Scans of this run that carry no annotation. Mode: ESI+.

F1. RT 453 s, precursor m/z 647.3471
{"mz": [142.937, 195.058, 239.088, 265.102, 281.989, 283.113, 310.154, 367.872, 371.226, 523.411, 527.393, 528.398, 567.372, 567.449, 568.450, 644.318, 645.443, 647.342], "intensity": [31, 34, 26, 33, 23, 27, 26, 23, 36, 28, 166, 50, 35, 93, 47, 29, 44, 1000]}

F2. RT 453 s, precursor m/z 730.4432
{"mz": [133.085, 381.204, 527.388, 615.446, 633.455, 634.456, 635.461, 714.549], "intensity": [25, 24, 23, 76, 1000, 250, 68, 30]}

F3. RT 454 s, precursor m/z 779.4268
{"mz": [187.150, 195.061, 243.998, 309.130, 309.279, 310.289, 353.865, 577.813, 659.468, 660.477, 661.489, 677.490, 678.486, 679.493, 680.494, 699.521, 700.505, 779.418], "intensity": [25, 28, 25, 35, 66, 29, 26, 25, 279, 123, 43, 63, 120, 151, 29, 34, 26, 1000]}

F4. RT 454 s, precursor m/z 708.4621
{"mz": [133.088, 143.083, 243.154, 257.815, 283.265, 356.889, 428.697, 493.842, 590.875, 611.466, 612.499, 613.516, 628.498, 629.504, 630.509, 633.456, 703.483, 705.394], "intensity": [65, 53, 53, 57, 65, 53, 53, 55, 71, 94, 79, 110, 1000, 346, 126, 171, 96, 92]}

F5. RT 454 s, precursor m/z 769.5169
{"mz": [136.121, 173.109, 177.111, 221.137, 266.169, 295.105, 304.683, 371.251, 493.383, 499.856, 509.409, 597.228, 672.526, 673.527, 674.528, 675.537, 677.482, 764.484], "intensity": [66, 63, 61, 61, 77, 61, 63, 69, 63, 66, 66, 69, 887, 483, 179, 69, 1000, 69]}

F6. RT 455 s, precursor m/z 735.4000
{"mz": [140.093, 175.136, 239.092, 265.167, 286.275, 310.282, 367.288, 435.311, 571.409, 615.443, 616.449, 633.457, 634.458, 635.455, 655.496, 656.507, 719.484, 735.392], "intensity": [24, 39, 24, 26, 42, 26, 26, 28, 43, 181, 114, 55, 83, 89, 50, 27, 25, 1000]}

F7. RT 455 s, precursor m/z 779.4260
{"mz": [115.075, 155.103, 207.114, 309.128, 309.279, 327.683, 391.292, 656.425, 659.469, 660.478, 677.483, 678.480, 679.489, 680.485, 681.503, 699.521, 763.514, 779.419], "intensity": [24, 25, 27, 34, 76, 26, 25, 25, 276, 190, 57, 126, 131, 48, 34, 36, 35, 1000]}

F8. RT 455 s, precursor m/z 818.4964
{"mz": [145.016, 228.128, 233.070, 255.070, 328.176, 401.146, 703.490, 716.561, 717.555, 718.564, 721.507, 721.605, 722.510, 723.514, 724.531, 801.467, 815.571, 816.476], "intensity": [28, 28, 35, 28, 28, 28, 71, 43, 69, 70, 1000, 37, 565, 112, 28, 36, 38, 29]}

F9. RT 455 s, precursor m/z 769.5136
{"mz": [115.075, 115.113, 168.108, 177.111, 212.137, 217.126, 239.159, 263.186, 269.239, 324.997, 329.169, 380.265, 515.322, 672.524, 673.521, 674.535, 677.476, 767.492], "intensity": [98, 102, 84, 77, 91, 84, 84, 77, 91, 88, 105, 88, 95, 1000, 368, 112, 811, 140]}

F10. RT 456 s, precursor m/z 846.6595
{"mz": [115.110, 117.092, 173.153, 175.134, 231.194, 233.171, 289.241, 290.242, 339.286, 340.400, 347.280, 485.251, 486.262, 765.535, 766.533, 829.631, 830.631, 846.652], "intensity": [58, 48, 172, 35, 104, 38, 86, 47, 52, 50, 44, 35, 45, 65, 39, 43, 59, 1000]}

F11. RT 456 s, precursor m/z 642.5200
{"mz": [117.090, 133.089, 161.096, 177.112, 221.136, 230.153, 300.297, 353.216, 371.220, 415.249, 433.854, 625.484, 626.495, 636.950, 637.003, 637.457, 640.340, 642.513], "intensity": [89, 158, 71, 83, 69, 71, 89, 80, 80, 78, 69, 381, 268, 158, 80, 108, 69, 1000]}

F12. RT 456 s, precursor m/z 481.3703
{"mz": [159.119, 163.152, 200.118, 203.048, 253.124, 339.288, 383.307, 397.307, 425.335, 427.307, 441.225, 442.234, 443.230, 463.356, 465.353, 478.314, 479.344, 481.364], "intensity": [54, 44, 47, 43, 43, 61, 51, 54, 51, 60, 250, 132, 80, 126, 55, 47, 142, 1000]}

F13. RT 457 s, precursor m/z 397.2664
{"mz": [107.070, 109.064, 116.971, 119.086, 128.968, 166.999, 187.026, 189.008, 313.164, 315.160, 317.304, 331.178, 333.175, 349.195, 351.187, 367.199, 371.191, 395.276], "intensity": [939, 107, 105, 110, 97, 94, 148, 138, 117, 237, 148, 344, 125, 173, 130, 329, 105, 1000]}

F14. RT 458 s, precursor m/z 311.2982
{"mz": [105.069, 118.080, 119.078, 123.118, 135.042, 136.051, 139.142, 146.073, 149.135, 161.096, 163.150, 165.163, 203.107, 255.104, 256.234, 265.249, 295.191, 309.131], "intensity": [273, 294, 168, 294, 783, 238, 182, 399, 224, 1000, 168, 175, 385, 210, 231, 455, 287, 301]}

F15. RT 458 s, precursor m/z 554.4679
{"mz": [107.086, 133.085, 177.111, 211.239, 221.138, 283.177, 295.192, 299.294, 300.298, 301.211, 311.256, 327.203, 328.200, 493.424, 537.358, 537.436, 538.442, 554.462], "intensity": [78, 197, 168, 91, 111, 97, 67, 171, 62, 91, 109, 271, 66, 66, 80, 1000, 408, 674]}

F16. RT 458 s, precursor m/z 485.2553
{"mz": [95.084, 123.082, 123.117, 142.942, 188.098, 227.210, 228.125, 231.120, 237.042, 240.097, 269.178, 313.275, 441.225, 442.218, 443.225, 482.368, 483.371, 485.252], "intensity": [56, 56, 54, 95, 45, 60, 50, 58, 50, 60, 48, 87, 258, 68, 68, 345, 97, 1000]}

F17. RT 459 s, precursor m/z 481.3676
{"mz": [165.093, 217.200, 237.152, 241.232, 249.105, 257.193, 263.242, 277.106, 280.233, 284.266, 293.254, 327.169, 398.314, 398.364, 442.233, 478.333, 479.353, 481.366], "intensity": [30, 54, 30, 31, 31, 38, 37, 34, 35, 81, 31, 32, 34, 32, 32, 38, 202, 1000]}

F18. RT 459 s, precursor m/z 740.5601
{"mz": [109.099, 115.111, 146.091, 173.151, 175.135, 231.197, 232.185, 309.279, 310.282, 399.214, 489.311, 500.234, 723.530, 724.523, 728.592, 737.473, 739.008, 740.550], "intensity": [110, 134, 84, 177, 90, 114, 87, 1000, 254, 84, 87, 90, 445, 134, 87, 117, 84, 926]}

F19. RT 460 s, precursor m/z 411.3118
{"mz": [95.084, 96.970, 107.070, 111.115, 137.134, 152.074, 159.087, 170.029, 192.911, 217.205, 252.039, 314.210, 317.300, 366.410, 378.413, 396.420, 409.319, 411.308], "intensity": [30, 27, 50, 29, 28, 25, 24, 22, 23, 23, 23, 23, 53, 36, 32, 523, 28, 1000]}

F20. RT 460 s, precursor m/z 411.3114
{"mz": [107.072, 175.132, 195.129, 238.084, 266.198, 277.196, 285.274, 286.269, 317.302, 323.261, 352.400, 361.385, 366.411, 369.209, 375.192, 378.411, 396.422, 411.307], "intensity": [84, 32, 36, 33, 36, 30, 45, 30, 81, 32, 35, 41, 68, 32, 35, 55, 590, 1000]}

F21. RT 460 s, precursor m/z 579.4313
{"mz": [117.088, 133.088, 134.092, 141.116, 252.158, 262.256, 269.285, 283.276, 309.282, 333.268, 339.290, 486.382, 570.913, 571.415, 576.486, 577.354, 577.428, 579.427], "intensity": [97, 218, 64, 64, 74, 100, 64, 69, 123, 67, 97, 74, 251, 238, 64, 92, 69, 1000]}

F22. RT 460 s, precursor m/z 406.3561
{"mz": [123.044, 133.087, 170.008, 195.120, 205.116, 206.122, 207.125, 229.204, 245.151, 250.173, 251.049, 283.263, 284.267, 285.266, 365.261, 369.288, 389.323, 404.148], "intensity": [58, 102, 55, 151, 66, 72, 55, 55, 61, 55, 61, 1000, 212, 55, 66, 55, 116, 69]}

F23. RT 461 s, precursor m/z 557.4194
{"mz": [133.087, 177.113, 223.066, 225.046, 285.007, 356.063, 371.106, 372.101, 373.096, 374.097, 548.902, 549.401, 549.895, 551.374, 552.390, 554.463, 555.469, 557.414], "intensity": [93, 49, 106, 52, 127, 74, 111, 108, 85, 75, 248, 274, 59, 54, 52, 65, 58, 1000]}

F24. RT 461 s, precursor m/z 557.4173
{"mz": [133.087, 177.112, 227.166, 311.267, 313.271, 355.068, 371.098, 372.097, 373.096, 375.203, 548.902, 549.399, 549.904, 551.374, 552.382, 554.453, 555.396, 557.413], "intensity": [70, 79, 65, 44, 49, 95, 169, 179, 133, 46, 326, 205, 150, 51, 62, 62, 100, 1000]}

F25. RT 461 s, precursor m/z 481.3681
{"mz": [107.082, 109.029, 121.096, 127.106, 135.975, 155.117, 194.123, 213.921, 239.159, 243.172, 250.160, 294.187, 338.716, 359.324, 395.283, 472.344, 479.346, 481.366], "intensity": [36, 43, 41, 36, 36, 36, 38, 36, 36, 45, 40, 38, 47, 47, 43, 40, 150, 1000]}

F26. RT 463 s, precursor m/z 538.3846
{"mz": [115.079, 117.090, 133.082, 134.091, 265.250, 283.264, 311.261, 357.336, 457.349, 526.886, 527.390, 529.364, 529.865, 535.398, 535.475, 535.900, 536.387, 538.379], "intensity": [139, 230, 187, 155, 160, 396, 155, 155, 176, 299, 454, 401, 625, 1000, 182, 952, 294, 776]}

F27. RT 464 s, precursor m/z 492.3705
{"mz": [137.062, 149.134, 177.108, 181.085, 183.141, 184.951, 191.182, 207.142, 221.139, 223.164, 322.236, 362.223, 381.324, 423.365, 439.350, 482.856, 489.359, 492.365], "intensity": [18, 26, 19, 18, 21, 16, 23, 16, 21, 25, 17, 31, 18, 21, 28, 17, 23, 1000]}

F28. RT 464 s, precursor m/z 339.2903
{"mz": [109.100, 110.072, 113.098, 126.133, 137.132, 146.992, 171.007, 183.176, 199.006, 199.028, 203.014, 217.026, 279.275, 321.316, 337.105, 337.198, 337.277, 339.286], "intensity": [21, 29, 25, 26, 21, 27, 26, 21, 24, 30, 24, 29, 26, 24, 240, 25, 35, 1000]}

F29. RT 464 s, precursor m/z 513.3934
{"mz": [347.219, 348.218, 361.231, 372.263, 381.281, 393.239, 395.737, 397.262, 415.276, 470.379, 497.380, 504.873, 505.377, 505.878, 507.356, 507.855, 510.349, 511.341], "intensity": [416, 336, 323, 199, 366, 261, 186, 174, 230, 323, 224, 1000, 1000, 273, 478, 242, 354, 720]}

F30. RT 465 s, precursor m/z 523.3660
{"mz": [109.100, 121.100, 133.101, 143.107, 149.097, 151.114, 177.167, 189.165, 191.141, 309.278, 310.285, 313.279, 489.357, 520.427, 521.209, 521.344, 521.420, 523.361], "intensity": [13, 15, 14, 40, 15, 16, 13, 15, 14, 31, 23, 12, 24, 14, 16, 43, 16, 1000]}

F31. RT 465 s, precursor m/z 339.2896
{"mz": [98.969, 109.100, 137.139, 151.149, 163.983, 179.183, 185.010, 195.104, 203.023, 205.158, 233.228, 235.108, 237.112, 243.057, 249.124, 321.216, 321.314, 337.104], "intensity": [135, 135, 135, 142, 135, 148, 329, 148, 200, 142, 135, 135, 142, 135, 193, 135, 213, 1000]}

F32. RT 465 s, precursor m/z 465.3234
{"mz": [121.102, 167.103, 177.119, 190.105, 219.176, 238.080, 255.237, 263.203, 325.198, 383.310, 384.322, 407.324, 427.310, 449.351, 463.303, 463.334, 463.372, 465.320], "intensity": [26, 24, 24, 24, 24, 26, 36, 26, 25, 49, 32, 47, 37, 38, 79, 30, 52, 1000]}

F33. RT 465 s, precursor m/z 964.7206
{"mz": [127.075, 133.090, 357.235, 384.175, 396.418, 437.340, 491.349, 492.365, 493.366, 494.359, 655.519, 947.708, 948.670, 961.606, 961.682, 962.573, 962.674, 964.712], "intensity": [40, 93, 58, 39, 53, 40, 47, 137, 137, 47, 45, 92, 40, 73, 53, 42, 48, 1000]}

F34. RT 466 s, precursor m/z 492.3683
{"mz": [107.083, 109.101, 119.088, 135.113, 147.121, 173.130, 175.135, 191.140, 199.127, 219.217, 221.134, 265.172, 313.320, 362.225, 439.360, 441.366, 489.342, 492.365], "intensity": [68, 42, 63, 38, 61, 45, 44, 50, 60, 39, 51, 39, 36, 35, 62, 37, 56, 1000]}

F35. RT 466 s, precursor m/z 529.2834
{"mz": [142.938, 161.056, 175.107, 199.094, 201.123, 257.193, 288.203, 295.148, 311.244, 332.221, 354.250, 355.258, 397.269, 421.271, 485.251, 526.380, 527.367, 529.277], "intensity": [36, 36, 53, 49, 36, 45, 49, 40, 41, 41, 48, 61, 45, 38, 55, 96, 74, 1000]}

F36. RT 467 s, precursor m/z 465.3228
{"mz": [95.045, 95.084, 153.128, 155.095, 161.112, 179.077, 179.142, 254.135, 270.265, 313.274, 383.312, 384.316, 407.329, 452.329, 463.273, 463.304, 463.349, 465.317], "intensity": [31, 40, 31, 32, 34, 33, 36, 33, 40, 32, 451, 117, 84, 32, 68, 38, 46, 1000]}

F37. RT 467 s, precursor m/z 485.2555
{"mz": [119.085, 133.084, 142.939, 189.130, 195.122, 209.119, 269.233, 275.193, 311.264, 319.227, 328.198, 405.349, 443.766, 451.334, 482.363, 483.268, 483.376, 485.252], "intensity": [69, 66, 163, 69, 94, 118, 66, 79, 73, 69, 76, 118, 73, 73, 589, 73, 771, 1000]}

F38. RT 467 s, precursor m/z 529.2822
{"mz": [125.135, 141.114, 141.991, 153.051, 181.093, 186.099, 216.093, 285.200, 288.196, 311.223, 312.232, 317.244, 322.207, 372.340, 526.385, 527.379, 527.444, 529.279], "intensity": [93, 80, 100, 97, 90, 83, 86, 83, 183, 97, 83, 83, 90, 86, 266, 142, 83, 1000]}

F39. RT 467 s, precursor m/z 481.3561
{"mz": [105.034, 113.138, 124.087, 156.034, 180.073, 205.136, 227.123, 265.180, 329.240, 381.324, 383.312, 384.311, 399.293, 463.266, 465.284, 479.232, 479.343, 481.359], "intensity": [43, 31, 38, 34, 31, 33, 31, 31, 67, 34, 197, 48, 39, 80, 34, 48, 227, 1000]}

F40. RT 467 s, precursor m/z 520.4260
{"mz": [91.057, 125.096, 145.102, 189.108, 227.130, 245.136, 303.173, 309.277, 313.274, 314.273, 315.285, 365.284, 483.366, 484.371, 503.398, 507.423, 517.343, 517.389], "intensity": [139, 189, 113, 143, 374, 681, 147, 1000, 559, 168, 118, 113, 370, 139, 151, 139, 210, 172]}

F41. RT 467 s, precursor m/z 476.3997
{"mz": [107.087, 121.102, 123.116, 133.100, 135.119, 149.132, 159.113, 163.147, 203.180, 277.144, 309.278, 310.281, 311.288, 383.316, 399.290, 439.353, 459.360, 474.325], "intensity": [176, 159, 176, 236, 128, 125, 145, 172, 118, 135, 1000, 166, 216, 159, 135, 155, 196, 236]}

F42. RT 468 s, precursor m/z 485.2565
{"mz": [109.102, 125.095, 141.118, 142.939, 143.104, 172.127, 188.103, 191.192, 195.121, 196.128, 201.143, 275.079, 385.313, 406.392, 427.361, 482.368, 483.376, 485.252], "intensity": [5, 10, 5, 23, 5, 6, 5, 6, 19, 9, 5, 6, 7, 7, 7, 44, 107, 1000]}

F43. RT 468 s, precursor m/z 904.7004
{"mz": [95.086, 118.089, 173.154, 210.994, 231.193, 275.206, 289.233, 311.285, 347.282, 383.308, 450.332, 463.272, 480.356, 485.251, 486.257, 529.283, 569.347, 887.665], "intensity": [119, 128, 333, 114, 247, 110, 155, 146, 224, 219, 119, 274, 119, 1000, 192, 169, 119, 160]}

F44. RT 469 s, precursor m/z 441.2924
{"mz": [95.084, 117.090, 120.091, 123.120, 124.989, 133.085, 151.098, 159.119, 163.150, 187.096, 235.212, 299.304, 361.331, 362.334, 363.346, 407.352, 423.359, 425.322], "intensity": [145, 135, 113, 131, 152, 500, 873, 145, 106, 145, 110, 128, 1000, 546, 113, 131, 167, 103]}

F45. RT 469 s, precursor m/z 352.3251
{"mz": [113.075, 125.132, 129.075, 142.086, 173.125, 225.165, 231.092, 231.207, 243.216, 254.208, 271.263, 305.256, 308.317, 309.198, 313.287, 315.268, 317.253, 350.272], "intensity": [391, 362, 348, 290, 319, 290, 334, 275, 304, 334, 420, 406, 362, 290, 551, 319, 334, 1000]}

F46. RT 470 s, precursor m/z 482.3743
{"mz": [117.088, 142.937, 160.946, 239.145, 383.313, 384.311, 385.322, 405.301, 435.371, 463.270, 464.261, 464.410, 465.270, 479.228, 479.344, 480.244, 480.366, 482.368], "intensity": [45, 107, 60, 77, 433, 128, 56, 49, 150, 176, 51, 57, 54, 51, 155, 49, 407, 1000]}

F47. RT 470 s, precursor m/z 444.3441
{"mz": [93.069, 115.113, 117.090, 133.097, 151.097, 173.153, 175.133, 231.194, 233.173, 291.219, 361.330, 362.335, 363.344, 425.334, 427.330, 441.374, 442.367, 444.349], "intensity": [93, 140, 143, 146, 137, 264, 209, 113, 272, 212, 225, 423, 115, 85, 104, 146, 137, 1000]}

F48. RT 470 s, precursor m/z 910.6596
{"mz": [142.939, 173.151, 174.157, 405.298, 469.359, 480.376, 485.252, 486.256, 889.685, 890.656, 905.701, 906.700, 907.494, 907.703, 908.696, 910.652], "intensity": [13, 23, 23, 13, 13, 13, 99, 25, 15, 14, 23, 107, 15, 92, 23, 1000]}

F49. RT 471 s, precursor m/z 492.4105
{"mz": [107.086, 119.086, 121.101, 125.095, 133.100, 135.115, 143.106, 144.109, 147.114, 161.133, 177.167, 191.179, 201.163, 217.160, 227.170, 297.279, 455.370, 457.369], "intensity": [140, 99, 101, 440, 119, 147, 1000, 96, 154, 138, 131, 101, 128, 165, 101, 106, 122, 119]}

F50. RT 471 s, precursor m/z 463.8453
{"mz": [115.111, 173.153, 185.133, 214.154, 231.194, 243.176, 272.197, 289.242, 297.276, 302.211, 383.313, 384.318, 452.848, 453.844, 455.328, 455.830, 456.331, 463.840], "intensity": [261, 346, 117, 122, 164, 204, 132, 139, 199, 112, 1000, 192, 251, 119, 562, 259, 134, 353]}

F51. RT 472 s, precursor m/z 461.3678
{"mz": [115.111, 149.133, 173.154, 214.156, 231.194, 269.717, 297.276, 361.332, 362.336, 383.314, 384.313, 423.364, 452.847, 453.355, 455.330, 455.830, 456.337, 459.387], "intensity": [357, 190, 721, 260, 337, 240, 213, 353, 512, 1000, 233, 198, 736, 616, 922, 430, 198, 322]}

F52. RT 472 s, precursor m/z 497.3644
{"mz": [177.091, 285.181, 331.225, 345.233, 355.262, 381.274, 382.277, 383.278, 395.292, 399.284, 421.305, 423.283, 438.306, 439.316, 440.317, 479.350, 495.354, 497.359], "intensity": [31, 32, 40, 39, 44, 643, 269, 40, 190, 59, 34, 95, 50, 449, 84, 57, 116, 1000]}

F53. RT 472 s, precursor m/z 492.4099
{"mz": [91.053, 105.072, 109.105, 119.087, 123.120, 125.097, 127.110, 135.119, 143.106, 144.109, 145.102, 147.117, 149.132, 163.146, 173.133, 199.148, 203.175, 257.222], "intensity": [141, 137, 168, 263, 244, 668, 267, 168, 1000, 168, 191, 210, 137, 145, 149, 176, 134, 137]}

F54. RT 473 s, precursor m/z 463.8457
{"mz": [115.112, 117.092, 173.154, 174.155, 214.156, 231.195, 234.177, 243.176, 270.227, 272.196, 301.219, 383.312, 384.316, 452.853, 453.350, 455.323, 455.829, 463.840], "intensity": [620, 186, 443, 167, 502, 271, 172, 262, 249, 375, 181, 783, 321, 516, 303, 1000, 425, 507]}

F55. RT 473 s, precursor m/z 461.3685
{"mz": [117.091, 173.152, 175.134, 185.130, 214.154, 231.193, 243.180, 272.196, 301.215, 361.332, 383.312, 452.851, 453.352, 455.327, 455.828, 456.332, 458.306, 459.316], "intensity": [309, 600, 204, 191, 209, 213, 274, 261, 191, 191, 891, 761, 561, 1000, 352, 174, 309, 330]}

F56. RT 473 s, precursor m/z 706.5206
{"mz": [134.971, 135.091, 221.138, 224.196, 239.134, 247.216, 255.169, 261.146, 265.169, 377.344, 684.554, 685.525, 686.546, 699.480, 702.561, 703.565, 704.572, 706.516], "intensity": [25, 20, 22, 23, 20, 20, 24, 20, 30, 24, 21, 59, 35, 21, 106, 106, 31, 1000]}

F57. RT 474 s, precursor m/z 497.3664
{"mz": [107.086, 245.154, 381.275, 382.271, 383.273, 395.294, 399.293, 413.302, 423.286, 427.316, 439.318, 440.324, 477.380, 480.354, 494.351, 494.409, 495.342, 497.360], "intensity": [58, 65, 668, 144, 72, 182, 69, 70, 117, 57, 363, 113, 158, 70, 55, 74, 79, 1000]}

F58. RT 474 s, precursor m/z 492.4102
{"mz": [105.073, 107.087, 119.085, 123.117, 125.096, 126.096, 133.087, 135.116, 143.106, 147.118, 173.134, 185.132, 189.161, 191.177, 207.118, 213.167, 457.357, 477.382], "intensity": [113, 330, 113, 137, 303, 143, 130, 183, 1000, 113, 133, 130, 113, 143, 137, 113, 243, 343]}

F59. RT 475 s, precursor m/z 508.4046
{"mz": [107.087, 119.083, 121.103, 123.082, 125.097, 133.102, 142.099, 159.102, 160.104, 173.148, 191.179, 257.223, 379.255, 381.317, 427.338, 428.343, 505.349, 506.355], "intensity": [209, 103, 103, 115, 286, 85, 103, 543, 110, 90, 104, 110, 97, 99, 1000, 360, 183, 90]}

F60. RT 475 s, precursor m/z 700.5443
{"mz": [133.089, 235.136, 247.091, 267.153, 267.179, 309.194, 341.194, 365.208, 370.891, 394.813, 448.988, 459.278, 476.332, 639.543, 649.507, 683.528, 684.540, 698.508], "intensity": [136, 141, 141, 141, 141, 186, 130, 130, 158, 141, 141, 170, 158, 147, 147, 1000, 542, 186]}

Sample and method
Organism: Homo sapiens
MS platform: maXis
Material: skin swab
Data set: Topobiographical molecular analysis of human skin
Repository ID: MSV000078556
